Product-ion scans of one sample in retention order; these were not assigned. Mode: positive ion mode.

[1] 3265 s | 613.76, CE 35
223.34,0.08
306.67,0.33
307.52,0.30
349.49,0.38
415.21,0.43
455.24,0.35
534.24,0.18
551.10,0.08
567.80,0.11
577.51,0.27
586.86,0.12
595.40,1.00
596.27,0.21
613.45,0.10

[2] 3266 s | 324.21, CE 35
212.03,0.04
268.13,1.00
306.18,0.02

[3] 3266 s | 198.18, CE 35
68.93,0.37
80.89,0.60
82.87,1.00
92.94,0.46
94.87,0.47
96.95,0.92
99.92,0.31
106.97,0.48
110.91,0.38
113.96,0.29
120.88,0.62
128.05,0.21
156.02,0.25
180.09,0.25

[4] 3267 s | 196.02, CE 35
88.98,0.04
94.86,0.03
126.07,0.05
133.98,0.06
137.91,0.22
138.94,0.28
150.14,0.05
151.19,0.04
154.90,1.00
160.83,0.03
168.02,0.03
175.35,0.17
177.87,0.16
178.99,0.04

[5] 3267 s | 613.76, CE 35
305.52,0.81
306.22,0.20
307.30,1.00
336.92,0.22
397.33,0.22
398.90,0.19
414.99,0.73
455.00,0.24
535.80,0.19
564.87,0.23
595.30,0.87
596.17,0.30
597.95,0.61
605.40,0.22

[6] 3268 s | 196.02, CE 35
123.06,0.07
132.82,0.11
133.96,0.14
137.92,0.09
138.97,0.43
149.11,0.05
152.01,0.07
154.15,0.36
154.85,1.00
166.99,0.10
168.00,0.07
175.34,0.21
178.06,0.42
184.31,0.15

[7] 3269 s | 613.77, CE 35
177.34,0.46
305.44,0.55
307.37,1.00
308.55,0.32
309.19,0.33
330.36,0.52
415.23,0.32
418.11,0.45
455.25,0.98
474.05,0.30
499.77,0.72
553.04,0.30
567.51,0.33
595.90,0.38

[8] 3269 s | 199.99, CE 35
68.95,0.02
69.89,0.02
82.89,0.04
94.01,0.02
94.91,0.02
98.07,0.03
108.01,0.02
110.92,0.02
121.99,0.02
124.79,0.02
158.84,1.00
164.23,0.02
181.22,0.02
182.08,0.07

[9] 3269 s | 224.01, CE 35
164.20,0.01
178.08,0.02
179.92,0.02
182.84,1.00
194.50,0.03
195.57,0.02
200.70,0.05
205.58,0.02
206.37,0.06
207.21,0.10
207.94,0.06

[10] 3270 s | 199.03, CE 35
68.88,0.50
80.90,0.49
82.77,0.94
85.98,0.31
92.90,0.30
94.91,0.40
96.93,0.84
99.88,0.29
106.84,0.52
110.92,0.49
120.99,0.46
128.04,0.31
157.92,1.00
181.07,0.54

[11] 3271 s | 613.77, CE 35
306.02,0.54
307.29,0.91
330.92,0.35
358.28,0.33
415.18,0.34
455.02,0.34
473.80,0.29
550.08,0.64
567.21,1.00
568.09,0.23
594.67,0.58
595.40,0.61
596.36,0.80
613.62,0.68

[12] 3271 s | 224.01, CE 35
166.21,0.02
178.10,0.01
179.93,0.02
182.82,1.00
196.05,0.02
200.84,0.05
205.99,0.05
207.03,0.07
208.03,0.07

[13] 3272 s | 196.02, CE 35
80.88,0.04
89.91,0.08
94.87,0.04
112.01,0.07
133.96,0.08
137.96,0.24
139.03,0.48
151.71,0.12
154.88,1.00
173.06,0.05
175.39,0.37
178.10,0.22
184.26,0.19
186.37,0.05

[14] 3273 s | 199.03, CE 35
68.87,0.44
80.88,0.49
82.93,0.81
92.98,0.36
94.92,0.35
96.90,0.72
99.97,0.32
106.99,0.40
110.91,0.57
120.94,0.53
128.00,0.32
157.98,1.00
171.08,0.25
181.11,0.47

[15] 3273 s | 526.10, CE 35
274.00,0.33
327.18,0.27
350.76,0.98
366.96,0.56
385.08,0.28
396.65,0.29
463.61,0.21
481.43,0.42
489.91,0.25
498.59,0.27
502.91,0.23
507.87,1.00
508.98,0.64
509.58,0.31

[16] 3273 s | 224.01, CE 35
149.89,0.01
153.07,0.01
180.13,0.01
182.83,1.00
200.81,0.05
205.35,0.01
206.05,0.05
207.10,0.10
208.08,0.10
212.11,0.04

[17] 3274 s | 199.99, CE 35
68.98,0.03
81.94,0.02
82.89,0.04
83.89,0.04
94.98,0.03
96.90,0.02
97.88,0.04
122.00,0.03
157.98,0.03
158.92,1.00
176.82,0.02
181.51,0.04
182.12,0.05
182.97,0.03

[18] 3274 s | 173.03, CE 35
131.83,1.00
149.78,0.03
155.05,0.01

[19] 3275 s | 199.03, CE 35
68.81,0.46
80.81,0.52
82.81,0.85
92.84,0.36
94.86,0.52
96.90,0.82
98.00,0.20
99.87,0.38
106.90,0.50
110.88,0.56
113.97,0.23
120.99,0.42
157.89,1.00
181.11,0.39

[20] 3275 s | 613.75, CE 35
222.70,0.26
273.99,0.23
305.24,0.26
307.43,0.59
349.48,0.23
391.34,0.23
397.69,0.31
455.26,0.58
548.95,0.24
564.33,0.25
567.65,0.49
568.94,0.22
595.05,1.00
596.17,0.28

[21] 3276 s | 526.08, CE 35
177.03,0.47
221.49,0.36
283.33,0.27
323.46,0.28
327.07,0.49
367.11,0.58
385.01,0.31
467.09,0.26
480.19,0.29
491.29,0.33
498.58,0.31
505.06,0.23
508.21,0.98
509.29,1.00

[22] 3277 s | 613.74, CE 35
305.33,0.53
306.57,0.67
307.76,0.66
355.22,0.33
397.20,0.34
415.46,0.81
455.27,0.49
549.99,0.39
567.52,1.00
595.19,0.61
599.54,0.40
602.37,0.34
605.78,0.36
613.66,0.40

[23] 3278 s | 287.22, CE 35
146.95,0.06
149.04,0.07
161.05,0.05
175.12,0.05
191.23,0.05
205.18,0.05
229.06,0.06
231.11,0.08
241.22,0.06
246.05,0.11
255.15,0.12
259.17,0.05
268.59,0.08
269.20,1.00

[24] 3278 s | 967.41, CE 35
298.47,0.34
519.40,0.58
711.17,0.18
877.09,0.63
924.24,0.25
937.30,0.24
948.54,0.18
967.55,1.00

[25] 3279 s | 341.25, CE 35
120.96,0.05
135.00,0.03
170.89,0.04
172.42,0.03
186.92,0.03
189.03,0.04
203.09,0.03
281.17,0.03
283.30,0.05
299.35,0.05
300.03,0.03
303.18,0.04
305.23,0.03
323.23,1.00

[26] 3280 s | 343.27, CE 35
181.11,0.01
211.23,0.01
217.15,0.01
247.28,0.03
254.77,0.01
281.25,0.01
283.52,0.01
299.20,0.02
301.50,0.01
307.20,0.06
325.23,1.00
326.28,0.01

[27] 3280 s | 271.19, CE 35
137.01,0.05
146.92,0.14
155.04,0.04
160.96,0.07
175.08,0.03
197.12,0.03
209.05,0.07
211.06,0.06
213.09,0.05
227.04,0.04
229.06,0.12
229.99,0.03
235.27,0.05
253.07,1.00

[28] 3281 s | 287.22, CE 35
148.92,0.12
160.88,0.08
162.85,0.11
198.19,0.06
199.05,0.08
230.94,0.05
240.81,0.06
245.19,0.11
245.95,0.16
251.06,0.10
255.24,0.13
259.16,0.06
269.23,1.00
270.32,0.07

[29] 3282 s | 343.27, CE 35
205.08,0.01
240.20,0.01
247.07,0.02
297.14,0.01
301.28,0.01
302.03,0.04
307.20,0.05
325.19,1.00

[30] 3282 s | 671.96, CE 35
294.72,0.37
301.67,1.00
312.21,0.31
393.09,0.34
434.73,0.59
444.65,0.35
481.32,0.55
513.21,0.35
595.67,0.30
625.83,0.27
630.74,0.92
635.77,0.41
653.27,0.45
654.52,0.60

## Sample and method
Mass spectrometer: LTQ-FT (Thermo Fisher Scientific)
This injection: blank injection
Dataset: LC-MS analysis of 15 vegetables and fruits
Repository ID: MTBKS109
